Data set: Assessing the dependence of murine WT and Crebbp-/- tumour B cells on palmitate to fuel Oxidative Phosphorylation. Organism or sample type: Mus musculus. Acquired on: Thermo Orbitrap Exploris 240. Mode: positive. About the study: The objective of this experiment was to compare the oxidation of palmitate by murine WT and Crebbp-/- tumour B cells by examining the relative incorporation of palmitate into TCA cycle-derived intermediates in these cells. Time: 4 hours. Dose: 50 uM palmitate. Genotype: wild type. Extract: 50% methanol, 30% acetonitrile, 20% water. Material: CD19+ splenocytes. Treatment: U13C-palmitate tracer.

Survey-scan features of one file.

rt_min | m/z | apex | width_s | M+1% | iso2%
8.21 | 197.117 | 4.0e4 | 23 | - | -
8.23 | 212.102 | 5.5e5 | 42 | - | -
8.23 | 186.124 | 3.3e5 | 10 | - | -
8.23 | 192.024 | 3.0e5 | 13 | - | -
8.23 | 212.105 | 2.4e5 | 9 | - | -
8.23 | 238.045 | 1.8e5 | 7 | - | -
8.23 | 425.179 | 1.5e5 | 19 | - | -
8.23 | 403.112 | 1.1e5 | 13 | - | -
8.23 | 212.052 | 1.1e5 | 31 | - | -
8.23 | 427.151 | 1.0e5 | 8 | - | -
8.23 | 196.038 | 6.8e4 | 7 | - | -
8.23 | 290.072 | 6.7e4 | 16 | - | -
8.23 | 405.172 | 6.3e4 | 24 | - | -
8.23 | 150.071 | 5.5e4 | 6 | - | -
8.23 | 225.123 | 5.3e4 | 54 | - | -
8.23 | 209.069 | 4.5e4 | 33 | - | -
8.24 | 192.138 | 2.4e5 | 88 | - | -
8.24 | 331.111 | 5.9e4 | 6 | - | -
8.24 | 380.174 | 5.6e4 | 31 | - | -
8.24 | 294.134 | 4.3e4 | 57 | - | -
8.24 | 239.201 | 4.0e4 | 7 | - | -
8.26 | 227.034 | 7.9e4 | 16 | - | -
8.26 | 309.129 | 4.7e4 | 7 | - | -
8.26 | 154.044 | 4.5e4 | 7 | - | -
8.26 | 110.071 | 4.1e4 | 21 | - | -
8.27 | 212.109 | 7.8e4 | 13 | - | -
8.27 | 291.069 | 5.2e4 | 10 | - | -
8.27 | 80.037 | 4.4e4 | 16 | - | -
8.27 | 175.108 | 4.2e4 | 5 | - | -
8.27 | 397.095 | 4.0e4 | 16 | - | -
8.29 | 329.149 | 7.5e5 | 7 | 11 | -
8.29 | 461.139 | 1.2e5 | 9 | - | -
8.29 | 656.253 | 1.2e5 | 9 | 38 | -
8.29 | 447.161 | 1.1e5 | 8 | - | -
8.29 | 686.201 | 6.3e4 | 36 | - | -
8.29 | 215.158 | 5.7e4 | 65 | - | -
8.29 | 570.458 | 4.7e4 | 9 | - | -
8.29 | 195.138 | 4.6e4 | 77 | - | -
8.30 | 134.045 | 4.5e5 | 3 | - | -
8.30 | 184.067 | 2.2e5 | 10 | - | -
8.30 | 228.037 | 1.1e5 | 6 | - | -
8.30 | 331.045 | 9.9e4 | 5 | - | -
8.30 | 513.139 | 7.7e4 | 9 | - | -
8.30 | 502.728 | 6.9e4 | 6 | - | -
8.30 | 512.234 | 6.5e4 | 6 | - | -
8.30 | 353.109 | 5.2e4 | 7 | - | -
8.30 | 434.039 | 4.3e4 | 7 | - | -
8.32 | 495.121 | 6.0e4 | 10 | - | -
8.32 | 236.081 | 5.6e4 | 14 | - | -
8.32 | 172.097 | 4.5e4 | 119 | - | -
8.33 | 136.052 | 5.8e5 | 4 | - | -
8.33 | 137.055 | 5.7e5 | 4 | - | -
8.33 | 427.106 | 3.7e5 | 6 | - | -
8.33 | 417.143 | 3.7e5 | 7 | 11 | -
8.33 | 325.610 | 9.7e4 | 12 | - | -
8.33 | 491.157 | 8.6e4 | 9 | - | -
8.33 | 383.204 | 6.4e4 | 25 | - | -
8.33 | 156.042 | 4.9e4 | 12 | - | -
8.33 | 154.086 | 4.7e4 | 41 | - | -
8.33 | 372.319 | 4.6e4 | 24 | - | -
8.35 | 135.048 | 6.8e5 | 4 | - | -
8.35 | 473.139 | 3.5e5 | 8 | - | -
8.35 | 222.029 | 1.7e5 | 8 | - | -
8.35 | 389.121 | 1.4e5 | 7 | - | -
8.35 | 311.599 | 8.5e4 | 8 | - | -
8.35 | 339.108 | 8.0e4 | 6 | - | -
8.35 | 297.588 | 7.4e4 | 8 | - | -
8.35 | 587.249 | 6.4e4 | 48 | 65 | -
8.35 | 388.342 | 5.9e4 | 61 | - | -
8.35 | 606.249 | 5.6e4 | 8 | - | -
8.35 | 169.097 | 4.8e4 | 37 | - | -
8.37 | 228.196 | 4.7e5 | 496 | - | -
8.37 | 263.050 | 2.2e5 | 8 | - | -
8.37 | 96.064 | 6.8e4 | 69 | - | -
8.37 | 425.045 | 5.9e4 | 12 | - | -
8.37 | 362.078 | 5.7e4 | 6 | - | -
8.37 | 286.201 | 5.3e4 | 65 | - | -
8.37 | 125.000 | 5.1e4 | 10 | - | -
8.37 | 151.131 | 4.1e4 | 40 | - | -
8.38 | 138.058 | 5.2e5 | 5 | - | -
8.38 | 284.033 | 3.0e5 | 11 | - | -
8.38 | 315.301 | 1.0e5 | 38 | - | -
8.38 | 339.093 | 9.7e4 | 7 | - | -
8.38 | 377.151 | 8.9e4 | 7 | - | -
8.38 | 86.097 | 8.1e4 | 21 | - | -
8.38 | 551.116 | 5.9e4 | 6 | - | -
8.38 | 363.081 | 4.6e4 | 10 | - | -
8.38 | 133.061 | 4.6e4 | 11 | - | -
8.38 | 323.175 | 4.5e4 | 7 | - | -
8.38 | 506.205 | 4.4e4 | 11 | - | -
8.38 | 312.326 | 4.3e4 | 41 | - | -
8.38 | 465.984 | 4.1e4 | 10 | - | -
8.40 | 340.028 | 4.7e5 | 10 | - | -
8.40 | 186.124 | 3.4e5 | 11 | - | -
8.40 | 162.076 | 2.5e5 | 10 | - | -
8.40 | 361.075 | 1.3e5 | 7 | - | -
8.40 | 245.150 | 8.3e4 | 118 | - | -
8.40 | 366.024 | 8.0e4 | 11 | - | -
8.40 | 290.072 | 6.5e4 | 7 | - | -
8.40 | 226.993 | 6.3e4 | 45 | - | -
8.40 | 375.199 | 6.0e4 | 6 | - | -
8.40 | 252.049 | 6.0e4 | 12 | - | -
8.40 | 208.133 | 6.0e4 | 152 | - | -
8.40 | 367.102 | 5.5e4 | 16 | - | -
8.40 | 185.117 | 5.2e4 | 14 | - | -
8.40 | 315.123 | 5.2e4 | 43 | - | -
8.40 | 342.103 | 4.8e4 | 5 | - | -
8.41 | 212.090 | 4.5e5 | 23 | - | -
8.41 | 116.034 | 2.8e5 | 8 | - | -
8.41 | 89.043 | 2.1e5 | 8 | - | -
8.41 | 118.041 | 1.2e5 | 9 | - | -
8.41 | 390.100 | 8.0e4 | 10 | - | -
8.41 | 159.076 | 7.6e4 | 9 | - | -
8.41 | 119.044 | 7.5e4 | 7 | - | -
8.41 | 505.222 | 5.6e4 | 45 | - | -
8.41 | 271.227 | 5.4e4 | 5 | - | -
8.41 | 270.148 | 4.3e4 | 15 | - | -
8.41 | 197.154 | 4.1e4 | 40 | - | -
8.41 | 314.269 | 4.1e4 | 15 | - | -
8.43 | 138.058 | 6.3e5 | 6 | - | -
8.43 | 88.039 | 6.0e5 | 6 | - | -
8.43 | 176.103 | 2.2e5 | 7 | - | -
8.43 | 74.024 | 1.3e5 | 8 | - | -
8.43 | 307.036 | 1.2e5 | 9 | - | -
8.43 | 117.038 | 8.6e4 | 9 | - | -
8.43 | 156.027 | 8.1e4 | 7 | - | -
8.43 | 345.133 | 8.0e4 | 8 | - | -
8.43 | 91.050 | 7.9e4 | 8 | - | -
8.43 | 306.033 | 7.7e4 | 8 | - | -
8.43 | 309.043 | 6.5e4 | 8 | - | -
8.43 | 441.077 | 6.1e4 | 7 | - | -
8.43 | 289.052 | 5.1e4 | 9 | - | -
8.43 | 336.038 | 4.8e4 | 8 | - | -
8.43 | 322.017 | 4.1e4 | 5 | - | -
8.44 | 90.046 | 2.1e5 | 8 | - | -
8.44 | 213.101 | 1.8e5 | 19 | - | -
8.44 | 389.097 | 1.3e5 | 12 | - | -
8.44 | 181.019 | 1.2e5 | 10 | - | -
8.44 | 179.012 | 1.2e5 | 12 | - | -
8.44 | 308.039 | 9.0e4 | 9 | - | -
8.44 | 440.074 | 7.4e4 | 6 | - | -
8.44 | 76.030 | 6.5e4 | 7 | - | -
8.44 | 134.041 | 5.7e4 | 6 | - | -
8.44 | 365.105 | 4.9e4 | 11 | - | -
8.44 | 250.144 | 4.7e4 | 10 | - | -
8.44 | 191.111 | 4.6e4 | 60 | - | -
8.44 | 246.156 | 4.4e4 | 10 | - | -
8.44 | 292.062 | 4.4e4 | 6 | - | -
8.44 | 310.046 | 4.2e4 | 7 | - | -
8.44 | 444.087 | 4.0e4 | 6 | - | -
8.46 | 305.029 | 1.3e5 | 8 | - | -
8.46 | 384.115 | 4.6e4 | 6 | - | -
8.46 | 329.018 | 4.4e4 | 12 | - | -
8.47 | 178.009 | 3.6e5 | 13 | - | -
8.47 | 180.015 | 1.8e5 | 13 | - | -
8.47 | 212.023 | 1.1e5 | 9 | - | -
8.47 | 335.035 | 6.0e4 | 9 | - | -
8.47 | 291.058 | 4.7e4 | 10 | - | -
8.49 | 148.060 | 7.6e5 | 7 | - | -
8.49 | 245.113 | 8.3e4 | 9 | - | -
8.49 | 391.103 | 6.1e4 | 8 | - | -
8.49 | 318.177 | 5.8e4 | 7 | - | -
8.49 | 215.025 | 4.7e4 | 13 | - | -
8.49 | 383.205 | 4.5e4 | 9 | - | -
8.49 | 264.159 | 4.0e4 | 177 | - | -
8.50 | 358.122 | 3.2e5 | 7 | 15 | -
8.50 | 213.018 | 7.4e4 | 16 | - | -
8.50 | 569.210 | 4.4e4 | 7 | - | -
8.52 | 336.140 | 2.0e5 | 8 | 17 | -
8.55 | 190.107 | 3.9e5 | 58 | - | -
8.55 | 186.124 | 3.3e5 | 227 | - | -
8.55 | 235.000 | 5.0e4 | 9 | - | -
8.57 | 92.071 | 9.1e4 | 70 | - | -
8.57 | 122.081 | 4.1e4 | 33 | - | -
8.58 | 450.158 | 7.6e4 | 10 | - | -
8.58 | 199.133 | 4.5e4 | 89 | - | -
8.60 | 245.074 | 6.5e4 | 7 | - | -
8.60 | 376.994 | 6.4e4 | 6 | - | -
8.60 | 566.099 | 4.7e4 | 7 | - | -
8.60 | 428.176 | 4.5e4 | 8 | - | -
8.61 | 355.012 | 2.4e5 | 7 | - | -
8.61 | 357.008 | 1.1e5 | 7 | - | -
8.61 | 359.007 | 7.6e4 | 8 | - | -
8.61 | 434.039 | 5.9e4 | 24 | - | -
8.66 | 560.079 | 1.3e5 | 9 | - | -
8.66 | 212.033 | 7.9e4 | 27 | - | -
8.66 | 216.066 | 7.1e4 | 94 | - | -
8.66 | 205.082 | 4.7e4 | 8 | - | -
8.68 | 406.189 | 4.8e5 | 31 | 35 | -
8.68 | 489.115 | 1.0e5 | 8 | - | -
8.68 | 400.887 | 7.3e4 | 23 | - | -
8.69 | 212.089 | 3.1e5 | 21 | - | -
8.69 | 397.686 | 8.0e4 | 12 | - | -
8.71 | 95.061 | 8.5e5 | 35 | - | -
8.71 | 231.098 | 2.1e5 | 9 | 13 | -
8.71 | 97.991 | 1.9e5 | 37 | - | -
8.71 | 291.069 | 1.2e5 | 28 | - | -
8.71 | 335.158 | 6.8e4 | 29 | - | -
8.71 | 252.049 | 5.5e4 | 13 | - | -
8.74 | 225.123 | 4.4e4 | 42 | - | -
8.75 | 401.140 | 5.6e4 | 16 | - | -
8.75 | 137.984 | 4.8e4 | 17 | - | -
8.77 | 296.064 | 6.0e4 | 8 | - | -
8.77 | 191.066 | 4.7e4 | 9 | - | -
8.79 | 325.043 | 7.2e4 | 8 | - | -
8.79 | 72.081 | 4.7e4 | 27 | - | -
8.80 | 405.200 | 4.8e5 | 33 | 26 | -
8.80 | 128.954 | 1.1e5 | 26 | - | -
8.80 | 241.031 | 1.0e5 | 10 | - | -
8.80 | 209.069 | 5.9e4 | 38 | - | -
8.82 | 608.089 | 3.9e5 | 9 | 26 | -
8.82 | 630.071 | 1.8e5 | 8 | 20 | -
8.82 | 600.284 | 1.3e5 | 37 | - | -
8.82 | 275.091 | 9.8e4 | 26 | - | -
8.82 | 329.005 | 9.8e4 | 438 | - | -
8.82 | 632.078 | 9.6e4 | 8 | 31 | -
8.82 | 166.975 | 6.2e4 | 26 | - | -
8.82 | 343.666 | 4.6e4 | 14 | - | -
8.82 | 356.006 | 4.4e4 | 23 | - | -
8.83 | 397.184 | 2.4e5 | 32 | - | -
8.83 | 610.096 | 2.4e5 | 9 | 27 | 12
8.83 | 625.116 | 1.1e5 | 7 | 25 | -
8.83 | 212.044 | 9.6e4 | 7 | - | -
8.83 | 652.053 | 7.2e4 | 9 | - | -
8.83 | 162.929 | 6.2e4 | 25 | - | -
8.83 | 627.123 | 5.7e4 | 7 | - | -
8.83 | 654.060 | 4.2e4 | 7 | - | -
8.85 | 123.040 | 1.5e5 | 38 | - | -
8.85 | 212.080 | 5.6e4 | 9 | - | -
8.85 | 388.254 | 4.1e4 | 29 | - | -
8.88 | 202.922 | 4.1e4 | 20 | - | -
8.90 | 511.733 | 1.6e5 | 30 | - | -
8.90 | 241.049 | 1.6e5 | 8 | - | -
8.90 | 159.088 | 1.3e5 | 8 | - | -
8.90 | 290.035 | 1.0e5 | 25 | - | -
8.90 | 256.059 | 9.2e4 | 24 | - | -
8.90 | 96.957 | 6.5e4 | 25 | - | -
8.90 | 274.057 | 5.9e4 | 25 | - | -
8.91 | 193.095 | 1.8e5 | 36 | - | -
8.91 | 263.146 | 1.4e5 | 42 | - | -
8.91 | 261.121 | 1.2e5 | 32 | - | -
8.91 | 263.031 | 4.9e4 | 7 | - | -
8.91 | 122.006 | 4.3e4 | 23 | - | -
8.93 | 139.018 | 1.5e5 | 34 | - | -
8.93 | 582.273 | 1.3e5 | 52 | - | -
8.93 | 661.107 | 6.2e4 | 7 | - | -
8.93 | 527.996 | 4.3e4 | 8 | - | -
8.94 | 450.019 | 3.6e5 | 8 | 10 | -
8.94 | 502.728 | 1.3e5 | 28 | 42 | -
8.94 | 343.165 | 1.1e5 | 30 | - | -
8.94 | 506.014 | 8.1e4 | 7 | - | -
8.96 | 472.001 | 9.3e4 | 8 | - | -
8.96 | 421.174 | 7.5e4 | 34 | - | -
8.96 | 410.179 | 5.2e4 | 28 | - | -
8.96 | 491.033 | 4.2e4 | 6 | - | -
8.97 | 207.972 | 7.3e4 | 6 | - | -
8.97 | 357.123 | 4.4e4 | 13 | - | -
8.99 | 241.986 | 1.4e5 | 7 | - | -
8.99 | 591.038 | 7.7e4 | 7 | - | -
8.99 | 397.078 | 6.3e4 | 7 | - | -
8.99 | 252.049 | 5.1e4 | 15 | - | -
8.99 | 201.964 | 4.9e4 | 6 | - | -
8.99 | 538.098 | 4.1e4 | 4 | - | -
8.99 | 265.166 | 4.1e4 | 21 | - | -
9.01 | 185.990 | 2.6e5 | 8 | - | -
9.01 | 375.096 | 2.4e5 | 8 | - | -
9.01 | 221.000 | 1.5e5 | 7 | - | -
9.01 | 98.071 | 1.2e5 | 4 | - | -
9.01 | 85.076 | 6.2e4 | 10 | - | -
9.01 | 453.074 | 4.8e4 | 6 | - | -
9.01 | 348.991 | 4.3e4 | 6 | - | -
9.01 | 203.988 | 4.2e4 | 6 | - | -
9.01 | 236.081 | 4.1e4 | 37 | - | -
9.01 | 212.076 | 4.1e4 | 6 | - | -
9.02 | 327.009 | 2.6e5 | 8 | - | -
9.02 | 516.115 | 1.5e5 | 6 | - | -
9.02 | 461.139 | 1.0e5 | 10 | - | -
9.02 | 205.022 | 9.9e4 | 7 | - | -
9.02 | 512.235 | 8.4e4 | 23 | - | -
9.02 | 391.061 | 6.9e4 | 7 | - | -
9.02 | 219.966 | 5.7e4 | 7 | - | -
9.02 | 262.026 | 4.5e4 | 5 | - | -
9.02 | 386.976 | 4.2e4 | 4 | - | -
9.04 | 164.008 | 7.4e5 | 10 | - | -
9.04 | 446.047 | 4.1e5 | 5 | - | -
9.04 | 343.012 | 3.9e5 | 6 | - | -
9.04 | 212.102 | 3.5e5 | 11 | - | -
9.04 | 466.021 | 2.9e5 | 6 | - | -
9.04 | 212.090 | 2.8e5 | 9 | - | -
9.04 | 494.133 | 2.7e5 | 7 | - | -
9.04 | 364.994 | 1.7e5 | 6 | - | -
9.04 | 710.076 | 1.4e5 | 6 | - | -
9.04 | 706.103 | 1.3e5 | 4 | - | -
9.04 | 212.106 | 1.2e5 | 7 | - | -
9.04 | 587.066 | 1.1e5 | 5 | - | -
9.04 | 320.993 | 1.1e5 | 5 | - | -
9.04 | 462.012 | 1.1e5 | 5 | - | -
9.04 | 488.003 | 1.1e5 | 6 | - | -
9.04 | 468.028 | 1.0e5 | 6 | - | -
9.04 | 607.040 | 8.6e4 | 4 | - | -
9.04 | 656.253 | 7.8e4 | 10 | - | -
9.04 | 446.034 | 7.6e4 | 4 | - | -
9.04 | 342.974 | 7.1e4 | 5 | - | -
9.04 | 728.086 | 6.1e4 | 4 | - | -
9.04 | 730.048 | 6.0e4 | 4 | - | -
9.04 | 212.138 | 5.8e4 | 21 | - | -
9.04 | 589.029 | 5.6e4 | 4 | - | -
9.04 | 347.229 | 5.5e4 | 5 | - | -
9.04 | 383.204 | 5.3e4 | 11 | - | -
9.04 | 629.022 | 4.7e4 | 4 | - | -
9.04 | 554.100 | 4.4e4 | 5 | - | -
9.04 | 587.053 | 4.4e4 | 4 | - | -
9.04 | 181.122 | 4.3e4 | 40 | - | -
9.04 | 413.081 | 4.3e4 | 4 | - | -
9.04 | 732.058 | 4.3e4 | 5 | - | -
9.04 | 179.982 | 4.3e4 | 9 | - | -
9.04 | 349.054 | 4.1e4 | 8 | - | -
9.05 | 194.085 | 9.4e5 | 8 | - | -
9.05 | 305.027 | 9.0e5 | 7 | 5 | -
9.05 | 565.084 | 3.8e5 | 5 | - | -
9.05 | 220.004 | 3.6e5 | 7 | - | -
9.05 | 212.089 | 2.9e5 | 24 | - | -
9.05 | 559.158 | 2.2e5 | 6 | 22 | -
9.05 | 431.092 | 1.5e5 | 7 | - | -
9.05 | 635.153 | 1.3e5 | 5 | - | -
9.05 | 212.053 | 7.3e4 | 11 | - | -
9.05 | 395.161 | 6.9e4 | 7 | - | -
9.05 | 425.179 | 6.8e4 | 7 | - | -
9.05 | 425.363 | 4.9e4 | 45 | - | -
9.05 | 851.094 | 4.2e4 | 4 | - | -
9.07 | 569.056 | 2.6e5 | 9 | 14 | -
9.07 | 444.961 | 9.8e4 | 3 | - | -
9.07 | 519.179 | 9.7e4 | 5 | - | -
9.07 | 120.966 | 7.9e4 | 10 | - | -
9.07 | 687.006 | 7.8e4 | 5 | - | -
9.07 | 207.107 | 5.8e4 | 11 | - | -
9.08 | 212.100 | 3.4e5 | 7 | - | -
9.08 | 639.125 | 3.1e5 | 4 | - | -
9.08 | 422.979 | 2.5e5 | 4 | - | -
9.08 | 299.970 | 2.5e5 | 3 | - | -
9.08 | 545.987 | 1.2e5 | 4 | - | -
9.08 | 283.967 | 1.1e5 | 5 | - | -
9.08 | 114.055 | 4.6e4 | 10 | - | -
9.08 | 473.073 | 4.0e4 | 4 | - | -
9.10 | 502.945 | 2.5e5 | 5 | - | -
9.10 | 261.985 | 1.0e5 | 4 | - | -
9.10 | 600.922 | 8.9e4 | 4 | - | -
9.10 | 473.904 | 6.3e4 | 5 | - | -
9.11 | 379.936 | 3.7e5 | 5 | - | -
9.11 | 481.885 | 2.7e5 | 5 | - | -
9.11 | 557.880 | 1.1e5 | 4 | - | -
9.11 | 457.927 | 8.8e4 | 4 | - | -
9.11 | 655.857 | 7.1e4 | 4 | - | -
9.11 | 337.980 | 6.4e4 | 6 | - | -
9.11 | 697.813 | 5.2e4 | 5 | - | -
9.13 | 459.903 | 9.5e5 | 6 | - | -
9.13 | 599.836 | 1.3e5 | 5 | - | -
9.13 | 240.003 | 6.8e4 | 6 | - | -
9.13 | 435.957 | 4.7e4 | 5 | - | -
9.14 | 443.943 | 6.3e4 | 6 | - | -
9.18 | 311.965 | 1.1e5 | 9 | - | -
9.18 | 399.904 | 5.5e4 | 12 | - | -
9.19 | 196.961 | 2.9e5 | 11 | - | -
9.19 | 98.984 | 2.4e5 | 10 | - | -
9.19 | 392.915 | 1.7e5 | 11 | - | -
9.19 | 116.011 | 1.6e5 | 11 | - | -
9.19 | 507.918 | 1.5e5 | 12 | - | -
9.19 | 294.938 | 1.3e5 | 11 | - | -
9.19 | 409.942 | 1.3e5 | 9 | - | -
9.19 | 605.896 | 1.1e5 | 10 | - | -
9.19 | 490.892 | 1.1e5 | 11 | - | -
9.19 | 588.869 | 8.4e4 | 11 | - | -
9.19 | 703.873 | 7.8e4 | 8 | - | -
9.19 | 213.988 | 6.5e4 | 11 | - | -
9.19 | 620.800 | 5.7e4 | 11 | - | -
9.19 | 686.846 | 4.3e4 | 12 | - | -
9.21 | 400.901 | 2.3e5 | 13 | - | -
9.21 | 653.787 | 1.6e5 | 12 | - | -
9.22 | 433.887 | 9.0e5 | 19 | 5 | 4
9.22 | 801.849 | 5.0e4 | 12 | - | -
9.24 | 531.864 | 2.0e5 | 25 | - | -
9.24 | 556.794 | 1.4e5 | 25 | - | -
9.24 | 710.792 | 4.7e4 | 25 | - | -
9.25 | 514.838 | 2.5e5 | 24 | - | -
9.25 | 658.742 | 1.0e5 | 16 | - | -
9.25 | 418.857 | 8.5e4 | 16 | - | -
9.25 | 636.760 | 6.1e4 | 10 | - | -
9.27 | 573.820 | 1.7e5 | 24 | 10 | -
9.27 | 279.686 | 4.5e4 | 11 | - | -
9.28 | 336.894 | 6.8e5 | 31 | 6 | 4
9.28 | 228.232 | 4.2e4 | 303 | - | -
9.31 | 438.843 | 9.8e5 | 27 | 5 | -
9.31 | 629.841 | 1.3e5 | 25 | - | -
9.31 | 578.776 | 1.3e5 | 26 | - | -
9.31 | 215.094 | 1.1e5 | 6 | - | -
9.31 | 612.814 | 8.2e4 | 20 | - | -
9.31 | 671.797 | 5.3e4 | 26 | - | -
9.33 | 654.771 | 2.9e5 | 25 | 10 | -
9.33 | 353.921 | 2.3e5 | 33 | - | -
9.33 | 540.834 | 9.9e4 | 29 | - | -
